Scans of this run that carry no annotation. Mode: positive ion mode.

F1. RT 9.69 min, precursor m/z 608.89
145.96 = 1044
158.96 = 978
200.95 = 10000
226.95 = 2111
239.97 = 911
248.18 = 1600
265.96 = 1245
268.85 = 978
268.94 = 1245
270.98 = 845
271.99 = 1133
272.93 = 1466
311.01 = 1022
336.93 = 5957
336.99 = 1067
337.43 = 778
337.93 = 822
338.93 = 756
362.92 = 1245
366.90 = 756
404.91 = 3489
405.91 = 1067
406.93 = 889
435.31 = 1044
442.30 = 1267
446.89 = 933
447.91 = 800
469.06 = 756
472.90 = 1755
544.86 = 978
547.38 = 978
556.84 = 911
605.15 = 1222
606.36 = 889
607.29 = 845
607.33 = 1089

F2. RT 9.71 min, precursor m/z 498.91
158.97 = 10000
159.02 = 651
159.96 = 434
160.97 = 1246
162.94 = 1301
167.06 = 488
179.07 = 1680
193.08 = 867
223.11 = 1219
226.95 = 6235
227.23 = 759
227.96 = 1517
228.96 = 732
230.92 = 704
249.92 = 1328
309.17 = 623
312.30 = 1084
324.88 = 1273
384.21 = 1544
414.26 = 1165
429.03 = 1246
441.29 = 1708
488.79 = 1030
496.32 = 1193
497.39 = 1193

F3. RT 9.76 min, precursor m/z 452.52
124.12 = 1394
140.97 = 880
158.96 = 1272
184.89 = 1296
200.95 = 1125
202.09 = 1296
208.95 = 1002
209.08 = 1002
228.27 = 1174
230.06 = 636
305.18 = 1174
315.23 = 782
346.84 = 660
382.31 = 831
385.17 = 1858
387.17 = 1052
427.25 = 807
428.19 = 1370
435.23 = 831
448.02 = 489
452.52 = 10000

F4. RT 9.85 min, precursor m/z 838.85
135.00 = 3496
139.92 = 2023
158.97 = 1532
226.95 = 6562
228.96 = 1329
229.65 = 1098
243.93 = 1185
294.95 = 2544
299.97 = 1185
344.86 = 1676
362.93 = 7197
363.93 = 1735
366.64 = 1041
379.92 = 1473
418.22 = 1214
430.91 = 10000
441.29 = 1127
478.86 = 1041
479.36 = 1185
484.13 = 1127
498.90 = 3699
500.92 = 1387
510.36 = 1041
566.89 = 2283
586.85 = 1329
587.88 = 1156
591.86 = 1185
592.79 = 1300
612.73 = 1069
625.80 = 1619
628.81 = 1185
634.87 = 1879
657.08 = 1503
722.42 = 1243
807.65 = 1648
812.82 = 1879

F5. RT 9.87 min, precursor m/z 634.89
47.33 = 435
125.99 = 455
135.00 = 445
158.97 = 2549
158.99 = 425
159.97 = 465
167.03 = 465
200.95 = 850
226.95 = 10000
227.36 = 455
227.95 = 404
228.95 = 516
229.55 = 334
235.13 = 485
243.05 = 425
265.97 = 465
275.92 = 404
276.25 = 455
294.94 = 708
296.98 = 495
322.86 = 445
362.93 = 1324
363.94 = 404
365.12 = 404
388.83 = 526
391.23 = 364
410.87 = 607
421.18 = 657
430.91 = 677
488.87 = 384
491.89 = 597
510.27 = 566
540.77 = 485
592.08 = 445
598.41 = 536
632.53 = 546

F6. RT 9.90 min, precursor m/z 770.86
90.98 = 998
132.98 = 838
158.96 = 2068
184.07 = 2566
200.95 = 677
225.93 = 1052
226.95 = 10000
228.95 = 838
273.09 = 784
294.94 = 1925
296.94 = 641
309.13 = 641
336.93 = 713
349.27 = 820
362.93 = 5171
363.01 = 767
363.93 = 1016
395.16 = 1052
427.20 = 1105
430.91 = 2460
431.91 = 1550
432.88 = 677
434.90 = 838
453.52 = 767
498.12 = 802
498.90 = 1016
505.58 = 963
521.14 = 820
534.81 = 749
541.86 = 677
558.31 = 945
574.83 = 891
590.78 = 677
760.78 = 677
768.65 = 767
770.66 = 749

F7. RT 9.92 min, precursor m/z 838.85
158.96 = 1064
216.93 = 1128
226.68 = 787
226.95 = 7490
227.07 = 936
227.95 = 1085
232.89 = 830
294.94 = 1320
336.95 = 851
362.93 = 3235
363.93 = 1893
367.90 = 1149
425.34 = 1000
430.84 = 915
430.91 = 10000
431.91 = 2489
448.38 = 872
485.90 = 1469
489.34 = 787
498.41 = 1021
498.90 = 894
566.88 = 851
579.85 = 1149
604.47 = 830
631.77 = 1469
632.27 = 894
702.28 = 809
707.74 = 1149
716.74 = 809
718.84 = 809
734.81 = 915
747.81 = 936
760.87 = 1234
834.46 = 979
836.57 = 915
838.81 = 958

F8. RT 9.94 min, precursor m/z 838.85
130.01 = 1163
148.13 = 1188
158.98 = 2401
159.99 = 1387
197.10 = 1287
226.98 = 10000
240.08 = 1486
294.30 = 1139
294.97 = 1931
301.24 = 1114
331.19 = 990
336.96 = 1387
362.97 = 6411
363.98 = 1510
366.11 = 1287
430.97 = 9453
431.97 = 966
434.93 = 1238
445.30 = 1039
498.96 = 3713
515.99 = 1510
544.94 = 941
566.08 = 1312
590.96 = 1015
591.94 = 1114
624.90 = 1238
634.40 = 1312
651.90 = 1782
654.97 = 990
671.39 = 1460
684.85 = 941
692.94 = 1460
706.88 = 1312
726.47 = 1039
726.85 = 1387
783.65 = 1262

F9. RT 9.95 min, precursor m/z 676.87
158.99 = 1214
192.06 = 1267
200.98 = 3484
201.01 = 1531
226.98 = 1399
266.00 = 1187
268.99 = 1108
271.01 = 2111
294.97 = 1425
295.99 = 1663
336.97 = 10000
337.97 = 2507
362.97 = 2374
366.95 = 1161
401.99 = 1108
402.90 = 1135
404.96 = 10000
407.00 = 1372
409.01 = 1187
438.55 = 1293
445.10 = 1082
472.95 = 4170
474.96 = 1214
511.98 = 1161
519.92 = 1267
521.20 = 1293
537.98 = 1504
540.96 = 1240
542.97 = 1135
583.93 = 1055
589.92 = 1003
607.39 = 1082
608.13 = 1399
621.83 = 1820
650.96 = 1108
676.68 = 1214

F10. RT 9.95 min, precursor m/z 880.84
135.02 = 1877
158.98 = 2362
160.99 = 1489
226.98 = 10000
271.01 = 1423
272.02 = 1619
310.96 = 1294
336.97 = 3560
337.98 = 1230
401.99 = 1586
404.96 = 2136
407.00 = 1262
430.96 = 1327
469.97 = 1554
472.96 = 4465
473.96 = 1294
475.00 = 1619
498.96 = 1262
537.97 = 1359
540.97 = 2136
541.94 = 1262
542.95 = 1392
598.93 = 1198
605.99 = 2297
608.94 = 2168
624.94 = 1909
695.98 = 1423
704.48 = 1423
710.54 = 1650
720.53 = 1262
726.30 = 1877
757.63 = 1715
761.42 = 1198
814.43 = 1262
817.69 = 1230
845.20 = 1294

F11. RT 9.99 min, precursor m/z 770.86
158.96 = 1547
167.96 = 759
184.07 = 3025
190.04 = 689
226.95 = 10000
227.02 = 647
227.96 = 548
228.96 = 787
242.92 = 534
294.94 = 1449
295.93 = 605
296.94 = 675
298.00 = 942
328.25 = 506
331.35 = 619
333.93 = 577
353.25 = 605
362.93 = 3967
363.94 = 731
376.89 = 787
377.20 = 675
377.91 = 787
378.93 = 717
420.91 = 548
430.91 = 3291
432.92 = 534
437.21 = 619
441.29 = 520
500.86 = 591
533.20 = 548
541.86 = 703
561.42 = 520
566.89 = 661
618.79 = 605
768.61 = 548
770.67 = 619

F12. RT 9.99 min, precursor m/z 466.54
86.36 = 294
128.95 = 556
133.99 = 436
135.01 = 829
158.96 = 458
162.06 = 294
191.04 = 480
214.25 = 196
222.90 = 349
226.95 = 262
266.16 = 469
266.86 = 392
270.31 = 545
285.06 = 382
298.07 = 491
329.24 = 829
330.30 = 567
345.82 = 512
357.15 = 392
391.32 = 469
403.26 = 447
410.14 = 622
413.24 = 382
432.25 = 523
444.12 = 785
444.57 = 207
445.71 = 360
461.35 = 229
463.72 = 425
464.50 = 512
466.27 = 403
466.38 = 251
466.53 = 10000

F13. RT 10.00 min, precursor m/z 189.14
107.09 = 1075
116.06 = 1313
134.10 = 10000
135.10 = 1642
145.07 = 955
147.09 = 478
148.11 = 2986
149.12 = 4924
149.47 = 597
150.12 = 1851
157.09 = 1015
159.09 = 1284
160.11 = 1284
161.12 = 865
171.09 = 836
172.09 = 1761
173.11 = 1433
174.12 = 1254
175.08 = 1373
187.12 = 1940

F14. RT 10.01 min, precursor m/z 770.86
130.00 = 964
158.96 = 1588
159.96 = 623
184.07 = 1958
200.95 = 1009
226.95 = 10000
227.95 = 668
243.94 = 1127
251.08 = 727
258.08 = 771
265.04 = 638
294.19 = 608
294.93 = 1914
295.95 = 994
337.93 = 920
345.13 = 905
362.92 = 4792
363.96 = 668
366.26 = 623
399.20 = 698
422.33 = 875
430.92 = 1661
432.92 = 653
441.12 = 950
441.30 = 534
462.28 = 994
493.12 = 623
493.34 = 534
498.90 = 2952
572.84 = 534
612.80 = 594
614.87 = 579
616.80 = 608
634.90 = 623
747.49 = 623
757.51 = 653

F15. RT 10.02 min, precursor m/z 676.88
158.96 = 1697
200.95 = 5000
226.95 = 4272
228.96 = 1637
235.17 = 1333
242.93 = 1302
244.98 = 2000
265.96 = 1515
270.98 = 5210
271.93 = 1273
294.94 = 1333
336.92 = 10000
337.93 = 2030
362.92 = 3030
363.94 = 1364
401.92 = 1697
402.97 = 1758
404.91 = 3667
405.90 = 1333
406.95 = 1970
408.39 = 1273
447.93 = 1455
448.90 = 1273
466.57 = 1515
469.93 = 1273
470.93 = 1697
472.90 = 3152
473.93 = 1333
474.93 = 1364
480.80 = 1333
542.89 = 1666
544.85 = 1302
587.24 = 1515
608.89 = 1666
637.43 = 1425
674.50 = 1484

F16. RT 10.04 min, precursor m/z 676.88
135.02 = 1353
158.96 = 1071
174.95 = 1021
200.95 = 10000
202.99 = 1021
226.95 = 2219
227.20 = 1276
235.13 = 1479
243.94 = 1709
263.12 = 1250
264.93 = 1224
265.97 = 1250
266.97 = 1709
268.95 = 1148
270.98 = 3367
271.03 = 1046
291.19 = 1021
298.92 = 995
336.93 = 4592
379.92 = 1353
401.93 = 1174
404.91 = 2654
405.04 = 1327
405.31 = 1046
406.95 = 995
407.97 = 1097
413.26 = 1403
430.90 = 1276
441.29 = 1021
452.92 = 1174
471.26 = 1046
514.90 = 1021
554.80 = 1148
655.79 = 1531
673.51 = 1174
673.91 = 1377

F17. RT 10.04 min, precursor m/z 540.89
123.04 = 922
132.99 = 906
135.00 = 2035
156.08 = 668
158.96 = 1177
185.05 = 875
197.97 = 493
200.95 = 10000
201.96 = 636
202.08 = 620
202.95 = 779
203.00 = 699
203.62 = 366
204.04 = 366
226.87 = 540
226.95 = 461
233.12 = 525
267.13 = 572
268.94 = 525
270.97 = 747
294.95 = 477
298.91 = 684
310.92 = 652
323.15 = 986
336.92 = 763
397.31 = 604
398.86 = 652
420.87 = 986
470.37 = 636
471.33 = 636
472.32 = 843
480.83 = 875
520.59 = 556
538.57 = 652
539.34 = 843

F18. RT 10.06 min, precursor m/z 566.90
106.95 = 625
140.95 = 569
158.96 = 5659
159.96 = 480
160.97 = 670
191.07 = 547
200.95 = 692
203.03 = 837
208.95 = 435
226.95 = 10000
227.95 = 1027
228.96 = 379
230.93 = 759
249.11 = 603
251.12 = 480
256.96 = 569
257.13 = 513
275.26 = 580
281.07 = 614
294.95 = 435
301.22 = 569
314.90 = 469
331.03 = 703
362.82 = 424
365.82 = 357
408.90 = 413
434.91 = 670
435.89 = 513
478.80 = 413
507.32 = 536
524.79 = 502
564.38 = 491
564.51 = 636
564.63 = 525
565.32 = 413
566.82 = 748

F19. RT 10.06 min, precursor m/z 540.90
123.04 = 781
129.99 = 373
132.98 = 1136
135.00 = 1581
140.95 = 781
158.96 = 2042
184.89 = 568
197.97 = 870
198.98 = 959
200.95 = 10000
209.08 = 497
226.95 = 835
238.06 = 781
261.11 = 800
270.32 = 746
310.94 = 1190
321.14 = 693
322.90 = 888
336.92 = 1136
356.86 = 426
382.20 = 781
384.37 = 622
423.89 = 1119
474.25 = 586
519.58 = 710
530.16 = 710
538.29 = 941
538.58 = 657

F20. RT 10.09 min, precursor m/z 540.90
129.99 = 874
135.00 = 1465
139.02 = 1465
158.96 = 1851
172.63 = 411
179.10 = 900
197.10 = 1285
197.97 = 1620
200.95 = 10000
214.14 = 1543
226.95 = 2700
229.29 = 617
247.05 = 1516
275.13 = 1182
291.87 = 977
300.18 = 488
304.96 = 1003
310.94 = 1003
325.16 = 874
330.88 = 1208
335.19 = 1157
335.21 = 1105
366.92 = 1131
370.86 = 1028
387.22 = 694
398.87 = 1028
420.85 = 1054
481.30 = 1748
520.59 = 1003
521.57 = 1003
538.58 = 2159
539.26 = 1439
539.29 = 1337
539.33 = 848
540.52 = 1054
540.86 = 1748

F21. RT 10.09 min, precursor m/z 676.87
129.98 = 884
135.00 = 802
158.96 = 1293
200.95 = 10000
226.95 = 3960
230.93 = 605
242.95 = 949
265.96 = 1456
268.93 = 949
268.95 = 818
270.98 = 1980
275.00 = 802
304.96 = 867
336.22 = 638
336.92 = 1980
339.01 = 737
357.89 = 687
362.92 = 753
363.93 = 884
379.90 = 704
404.91 = 802
430.92 = 786
434.88 = 737
462.86 = 884
467.53 = 638
472.89 = 835
500.86 = 687
514.96 = 753
519.31 = 622
578.51 = 655
582.88 = 1244
607.80 = 720
611.37 = 671
635.18 = 900
670.78 = 638
677.07 = 949

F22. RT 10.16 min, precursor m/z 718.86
135.00 = 1873
158.97 = 1813
200.95 = 2417
200.98 = 1782
226.95 = 10000
242.93 = 1541
243.94 = 2024
244.97 = 1450
268.94 = 1481
294.94 = 1964
307.95 = 1873
310.93 = 1903
311.93 = 1299
317.94 = 1541
319.30 = 1299
327.91 = 1450
336.93 = 1510
338.10 = 1329
362.94 = 1268
363.18 = 2175
378.92 = 1722
379.92 = 2659
380.94 = 1299
381.29 = 1541
389.18 = 1481
405.27 = 1238
446.92 = 1268
467.52 = 1602
470.83 = 1450
524.83 = 1934
647.45 = 1268
650.87 = 1420
674.78 = 1631
680.86 = 1692
715.62 = 1481
718.63 = 1329

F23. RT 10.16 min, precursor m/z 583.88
106.95 = 1250
107.97 = 1666
135.00 = 1310
158.96 = 2886
174.94 = 1101
175.03 = 982
175.95 = 1459
200.95 = 2053
226.95 = 10000
240.92 = 1042
242.93 = 2233
243.94 = 2053
244.92 = 1190
244.98 = 1071
245.94 = 952
255.23 = 1190
259.93 = 1548
261.59 = 923
265.98 = 1428
285.85 = 952
311.13 = 1250
326.89 = 1310
329.24 = 1101
330.89 = 1577
336.91 = 1399
337.13 = 1161
353.12 = 1279
394.88 = 1042
405.92 = 1370
407.17 = 1815
437.17 = 1131
466.16 = 1339
519.28 = 1131
538.47 = 1042
544.54 = 982
574.86 = 1459

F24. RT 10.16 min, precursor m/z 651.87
119.09 = 1632
129.99 = 1140
147.08 = 1140
172.96 = 1450
193.14 = 1088
222.91 = 1606
226.95 = 10000
235.13 = 1503
242.93 = 1399
243.94 = 3315
244.98 = 2747
245.95 = 1088
265.96 = 1191
268.94 = 1503
295.13 = 1166
309.98 = 1166
310.93 = 1528
312.98 = 1683
336.92 = 2073
341.17 = 1321
348.15 = 1270
370.88 = 1399
377.23 = 1036
381.86 = 1606
398.86 = 1270
398.89 = 1606
405.23 = 1554
410.86 = 1710
434.88 = 1114
447.18 = 1243
471.87 = 1295
478.35 = 1450
516.18 = 1295
577.14 = 1399
581.33 = 1270
625.72 = 1166

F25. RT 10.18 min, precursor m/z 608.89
129.99 = 627
132.99 = 791
135.01 = 641
158.96 = 491
200.95 = 10000
201.95 = 1515
202.95 = 709
203.39 = 382
209.95 = 737
226.95 = 1119
248.94 = 478
265.97 = 996
268.95 = 600
270.98 = 1378
294.94 = 382
336.93 = 2169
345.22 = 573
362.93 = 587
365.19 = 641
366.90 = 546
375.31 = 450
404.92 = 559
411.35 = 969
420.86 = 437
426.79 = 627
446.89 = 791
466.53 = 614
471.83 = 423
476.86 = 587
532.87 = 478
536.84 = 437
546.92 = 382
566.86 = 668
577.75 = 641
605.41 = 532
605.49 = 423

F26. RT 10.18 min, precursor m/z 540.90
98.50 = 1017
99.08 = 809
100.10 = 975
129.99 = 1307
135.00 = 1868
135.05 = 892
149.13 = 540
158.97 = 2800
197.97 = 1121
200.95 = 10000
201.96 = 830
203.06 = 955
204.75 = 747
226.95 = 1598
244.98 = 851
270.98 = 706
277.14 = 789
310.92 = 374
311.93 = 892
334.79 = 913
336.92 = 1017
348.89 = 519
351.17 = 602
381.29 = 1058
399.87 = 996
470.32 = 1307
471.35 = 602
525.34 = 1494
537.47 = 394
538.39 = 685
538.59 = 540
539.27 = 477
540.54 = 872
540.75 = 457
540.83 = 955

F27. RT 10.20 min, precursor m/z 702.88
90.98 = 508
127.50 = 490
158.96 = 1158
200.96 = 763
218.92 = 367
226.95 = 10000
227.95 = 847
235.18 = 414
241.13 = 499
243.95 = 471
244.98 = 386
253.48 = 443
254.96 = 461
265.99 = 405
280.89 = 443
283.11 = 452
294.94 = 847
314.89 = 527
336.94 = 433
361.87 = 414
362.92 = 2194
362.98 = 386
363.92 = 452
365.00 = 377
366.90 = 527
375.11 = 377
381.29 = 377
418.22 = 396
434.97 = 358
466.52 = 424
595.93 = 471
619.29 = 377
620.93 = 443
635.82 = 565
669.97 = 499
682.86 = 396

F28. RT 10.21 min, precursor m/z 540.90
129.99 = 1000
135.00 = 1137
136.01 = 1196
140.96 = 706
158.96 = 627
159.97 = 883
184.07 = 1059
200.95 = 10000
201.95 = 1372
204.93 = 510
226.95 = 4197
227.07 = 883
229.55 = 667
230.92 = 588
242.98 = 608
247.93 = 804
265.95 = 1000
268.96 = 902
270.97 = 706
277.15 = 1216
282.31 = 647
287.14 = 980
290.23 = 941
294.93 = 686
337.00 = 1078
402.84 = 745
420.86 = 529
424.63 = 549
473.38 = 608
477.39 = 627
497.28 = 510
506.48 = 706
521.82 = 1216
538.60 = 569
539.31 = 549
541.21 = 529

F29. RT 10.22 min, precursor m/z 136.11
91.04 = 352
93.06 = 345
94.07 = 378
103.05 = 378
104.05 = 448
104.14 = 320
105.11 = 333
106.07 = 1497
107.06 = 352
117.06 = 397
118.07 = 345
119.07 = 384
120.08 = 2086
120.13 = 333
121.09 = 10000
121.71 = 307
122.09 = 742
124.09 = 352
133.09 = 320
134.10 = 1670
134.14 = 422
136.11 = 2329

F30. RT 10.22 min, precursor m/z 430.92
90.98 = 898
92.07 = 1190
154.88 = 439
158.96 = 10000
159.56 = 376
159.96 = 1086
160.97 = 1148
201.14 = 584
226.95 = 4114
227.96 = 1190
235.13 = 1294
241.95 = 334
295.11 = 1315
296.45 = 522
311.30 = 877
312.32 = 689
362.23 = 1064
362.53 = 710
375.18 = 710
391.86 = 814
395.11 = 773
408.78 = 1064
415.24 = 793
429.32 = 584

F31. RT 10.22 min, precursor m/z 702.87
90.98 = 591
158.97 = 627
226.95 = 10000
227.96 = 781
229.60 = 327
242.94 = 354
283.12 = 472
294.17 = 409
294.94 = 1199
319.22 = 354
349.29 = 418
362.93 = 2498
363.93 = 690
364.94 = 336
378.92 = 345
384.88 = 363
393.88 = 354
417.25 = 354
430.91 = 1027
431.93 = 336
443.24 = 354
466.55 = 463
472.91 = 418
498.85 = 318
503.30 = 554
518.85 = 354
526.82 = 309
600.85 = 345
606.82 = 400
617.81 = 318
638.79 = 418
660.83 = 318
681.77 = 500
700.57 = 336
702.58 = 391

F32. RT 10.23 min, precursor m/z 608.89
132.99 = 1203
135.00 = 754
140.04 = 1024
158.96 = 1257
200.95 = 10000
226.95 = 2710
230.94 = 1005
243.93 = 610
249.16 = 1239
268.86 = 1239
268.93 = 1041
268.95 = 934
270.99 = 862
294.94 = 862
294.98 = 772
311.11 = 629
313.21 = 1131
315.94 = 969
336.93 = 1508
340.35 = 664
345.26 = 592
378.91 = 754
385.24 = 754
404.92 = 772
419.22 = 952
447.92 = 610
471.34 = 808
488.84 = 952
508.85 = 682
534.37 = 682
538.84 = 736
542.76 = 718
562.75 = 862
575.38 = 1149
606.42 = 718
606.51 = 1113

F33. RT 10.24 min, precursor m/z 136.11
46.28 = 449
91.06 = 383
93.06 = 412
93.08 = 486
94.07 = 324
104.05 = 523
106.07 = 2871
107.07 = 479
108.08 = 405
110.06 = 479
119.09 = 398
120.08 = 4138
121.09 = 10000
122.09 = 898
124.07 = 390
132.07 = 361
134.10 = 1753
136.03 = 390
136.11 = 3411

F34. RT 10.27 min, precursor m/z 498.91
90.98 = 1060
121.01 = 382
158.96 = 10000
159.94 = 306
159.97 = 951
160.96 = 688
163.88 = 317
184.89 = 361
216.92 = 525
226.64 = 306
226.95 = 5430
227.96 = 623
228.95 = 579
229.69 = 415
230.92 = 503
255.11 = 568
277.19 = 459
294.93 = 503
298.91 = 350
322.86 = 470
384.85 = 372
402.84 = 514
411.33 = 536
442.25 = 426
475.28 = 579
496.30 = 547
497.26 = 393

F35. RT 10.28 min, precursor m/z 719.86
135.14 = 1054
136.01 = 1372
158.96 = 1201
162.94 = 1103
175.04 = 956
200.95 = 1103
226.95 = 10000
227.95 = 3381
242.93 = 1250
243.94 = 2009
251.12 = 1226
271.97 = 1103
294.94 = 1348
301.20 = 1005
310.92 = 2206
311.91 = 1274
311.93 = 1127
312.96 = 1569
336.93 = 1127
359.25 = 1201
362.92 = 2598
364.27 = 1127
376.88 = 1030
378.92 = 1985
379.91 = 1666
380.96 = 1250
381.03 = 1030
430.92 = 1005
446.85 = 1054
478.30 = 1005
536.85 = 1372
583.88 = 1030
597.84 = 1054
608.86 = 1078
661.50 = 1177
719.56 = 1054

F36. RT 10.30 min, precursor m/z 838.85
90.97 = 1725
158.96 = 5029
184.08 = 1257
221.97 = 1375
226.95 = 8306
228.95 = 1725
243.95 = 1462
265.96 = 1433
294.94 = 3538
320.90 = 1257
362.92 = 8687
366.35 = 1345
417.22 = 1082
430.91 = 10000
431.92 = 3157
432.92 = 1082
433.92 = 1199
434.89 = 1345
437.18 = 1140
437.90 = 1404
442.06 = 1228
480.91 = 1111
498.90 = 3743
499.89 = 2047
514.87 = 1228
519.86 = 1169
566.88 = 1492
566.91 = 1521
591.79 = 1637
609.81 = 1228
619.30 = 1287
659.43 = 1228
663.65 = 1375
711.49 = 1608
820.58 = 1287
835.46 = 1578

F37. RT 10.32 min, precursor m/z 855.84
135.05 = 1342
158.96 = 2236
226.95 = 10000
242.92 = 2076
250.15 = 1757
259.90 = 1885
294.93 = 1373
308.86 = 1373
312.92 = 1342
362.93 = 2812
378.92 = 1533
379.91 = 2300
430.91 = 3513
446.90 = 3801
447.90 = 3003
450.00 = 1533
466.53 = 1917
472.89 = 1565
473.88 = 2108
489.90 = 1501
514.88 = 3481
515.87 = 1438
534.86 = 1373
563.38 = 1598
566.87 = 1406
570.86 = 1310
582.87 = 2588
583.86 = 1438
604.83 = 1725
608.88 = 1533
624.82 = 2556
637.84 = 1501
654.85 = 1373
668.35 = 1310
729.87 = 1821
841.85 = 1693

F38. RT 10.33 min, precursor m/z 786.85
158.96 = 3142
174.95 = 1587
200.95 = 1587
226.95 = 10000
232.90 = 1555
240.96 = 1460
242.92 = 1492
251.14 = 1714
294.93 = 1968
302.88 = 1777
309.89 = 1904
310.93 = 1714
315.00 = 1714
326.88 = 1396
330.88 = 1492
336.93 = 1365
347.08 = 1365
362.92 = 1746
363.93 = 1365
378.92 = 4412
394.89 = 1365
404.91 = 1841
430.90 = 1365
431.91 = 1460
447.90 = 4697
466.86 = 1746
514.91 = 1428
534.85 = 1555
556.81 = 1746
602.84 = 1682
629.41 = 1396
728.48 = 1523
735.85 = 1492
768.81 = 1523
784.18 = 1587
785.20 = 2539

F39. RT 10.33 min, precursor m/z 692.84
129.10 = 1840
158.96 = 1322
200.94 = 1609
200.96 = 1178
216.92 = 3650
217.94 = 1265
218.92 = 1581
226.95 = 10000
242.92 = 1178
265.96 = 1178
284.91 = 1322
294.93 = 1235
295.08 = 1552
303.90 = 1810
308.54 = 1609
309.99 = 1552
336.25 = 1293
336.92 = 1781
339.18 = 1293
346.31 = 1265
352.05 = 1178
352.90 = 3103
354.88 = 2471
354.96 = 1666
405.92 = 1466
442.31 = 1178
469.57 = 1523
577.42 = 1350
587.85 = 1235
598.82 = 1322
624.90 = 1265
657.86 = 1235
660.82 = 1178
680.75 = 1379
689.52 = 1753
689.59 = 1178

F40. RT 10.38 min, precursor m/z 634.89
90.98 = 419
111.12 = 394
135.00 = 428
158.96 = 2649
195.50 = 402
201.95 = 520
226.95 = 10000
227.26 = 377
227.95 = 654
229.51 = 428
230.92 = 495
250.18 = 385
264.93 = 402
268.96 = 444
274.13 = 444
277.28 = 385
280.88 = 369
294.94 = 721
296.98 = 344
298.91 = 511
352.90 = 402
362.92 = 1290
363.95 = 469
366.90 = 344
396.18 = 461
413.28 = 344
426.21 = 411
431.91 = 360
434.89 = 662
436.87 = 419
443.88 = 385
498.88 = 344
514.48 = 352
537.49 = 360
633.08 = 469
634.91 = 528

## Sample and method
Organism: Acropora yongei
Instrument: maXis
Method: C18 UPLC, positive ESI, maXis Q-TOF
Material: coral tissue extract
Extract: 70% methanol
Study: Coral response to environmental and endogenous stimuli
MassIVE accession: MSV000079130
